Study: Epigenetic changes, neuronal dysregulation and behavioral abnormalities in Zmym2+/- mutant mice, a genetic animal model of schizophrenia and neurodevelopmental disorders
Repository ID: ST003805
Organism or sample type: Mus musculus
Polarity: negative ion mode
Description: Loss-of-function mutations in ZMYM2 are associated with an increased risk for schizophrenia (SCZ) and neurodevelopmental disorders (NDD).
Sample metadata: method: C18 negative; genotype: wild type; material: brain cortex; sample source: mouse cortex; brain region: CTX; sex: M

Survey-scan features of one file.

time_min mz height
15.27 99.926 7.1e5
15.28 212.075 2.3e6
15.28 256.236 1.7e6
15.28 130.041 8.6e5
15.28 157.052 7.2e5
15.28 116.025 6.9e5
15.28 155.036 6.0e5
15.28 142.015 3.4e5
15.29 124.988 3.4e5
15.29 133.999 2.5e6
15.29 135.894 1.8e6
15.29 118.927 1.8e6
15.29 190.965 1.7e6
15.29 220.976 1.6e6
15.29 100.933 1.4e6
15.29 149.989 1.1e6
15.29 132.900 7.7e5
15.29 162.913 7.0e5
15.29 355.157 4.1e5
15.29 79.957 3.5e5
15.29 132.868 3.4e5
15.30 145.052 1.4e6
15.30 83.025 8.2e5
15.30 121.052 6.5e5
15.30 172.062 6.4e5
15.30 90.009 6.1e5
15.30 120.057 3.8e5
15.30 158.975 3.8e5
15.30 118.041 3.6e5
15.30 250.940 4.4e5
15.32 107.036 2.8e6
15.32 118.927 1.7e6
15.32 149.988 1.1e6
15.32 83.025 6.8e5
15.32 90.009 5.0e5
15.34 110.008 1.6e6
15.34 331.264 1.2e6
15.34 150.008 3.5e5
15.35 131.036 1.9e6
15.35 145.052 1.6e6
